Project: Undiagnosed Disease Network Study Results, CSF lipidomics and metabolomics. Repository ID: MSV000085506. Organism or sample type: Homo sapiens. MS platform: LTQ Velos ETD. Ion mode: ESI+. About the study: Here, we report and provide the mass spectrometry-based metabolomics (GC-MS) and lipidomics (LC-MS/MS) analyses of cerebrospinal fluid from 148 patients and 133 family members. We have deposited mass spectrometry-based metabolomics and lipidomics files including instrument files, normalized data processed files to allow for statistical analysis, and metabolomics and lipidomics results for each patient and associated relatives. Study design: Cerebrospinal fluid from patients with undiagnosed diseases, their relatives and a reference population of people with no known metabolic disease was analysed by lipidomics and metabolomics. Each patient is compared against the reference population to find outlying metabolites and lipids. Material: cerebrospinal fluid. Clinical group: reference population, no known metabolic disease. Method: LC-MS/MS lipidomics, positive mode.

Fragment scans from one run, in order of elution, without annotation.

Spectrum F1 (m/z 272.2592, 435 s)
95.086:13 97.101:6 109.101:12 111.045:3 111.117:5 123.117:8 137.133:3 161.134:4 167.108:5 173.133:3 175.149:5 187.149:3 211.206:15 215.181:4 244.264:5 254.249:28 255.125:3 255.233:100

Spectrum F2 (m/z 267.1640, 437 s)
109.117:9 123.102:38 125.059:9 169.123:55 179.100:10 183.204:19 185.199:9 193.247:9 197.177:18 203.217:14 207.263:19 208.986:30 211.120:27 221.182:15 225.166:28 231.166:18 239.228:12 249.157:100

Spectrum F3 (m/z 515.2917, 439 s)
98.984:2 115.076:2 117.010:3 123.043:1 147.021:5 150.086:1 151.016:2 165.032:5 181.027:8 199.037:100 214.123:1 244.998:75 263.009:75 383.205:1 515.284:4

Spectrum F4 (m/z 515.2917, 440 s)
199.052:12 244.983:15 263.019:100 329.289:1 385.257:2 427.193:1 451.338:2 454.677:1 455.365:2 457.358:2 496.677:7 497.488:9 498.344:4

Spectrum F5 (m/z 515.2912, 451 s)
199.027:13 244.975:15 262.975:100 451.297:6 497.237:6

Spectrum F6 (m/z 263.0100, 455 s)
98.984:2 104.993:2 117.010:2 147.021:6 151.016:3 165.032:6 181.027:14 199.038:100 244.998:75 263.009:60

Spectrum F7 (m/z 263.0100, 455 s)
132.172:2 180.996:2 199.064:67 203.201:1 205.136:1 244.997:100 245.912:1

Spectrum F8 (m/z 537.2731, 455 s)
205.024:1 221.019:18 255.233:19 284.991:100 473.302:12 537.274:65

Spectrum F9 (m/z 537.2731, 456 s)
221.016:6 255.245:55 285.002:100 387.365:1 449.386:1 473.331:4 477.143:3 478.734:1 479.363:2 493.329:1 501.343:1 505.292:1 518.553:1 519.440:6 520.313:2

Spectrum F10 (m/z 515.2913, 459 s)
199.000:16 244.986:21 262.988:100 451.288:15 497.248:12

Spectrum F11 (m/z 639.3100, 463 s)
147.118:1 337.025:4 338.029:4 339.030:3 393.089:6 394.092:10 395.093:9 470.123:3 471.126:3 525.182:3 526.186:17 527.188:36 581.249:2 582.249:24 583.251:100 639.315:13

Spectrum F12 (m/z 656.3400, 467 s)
189.195:1 478.212:1 487.138:1 506.318:1 598.530:1 600.319:10 638.280:3 639.372:100
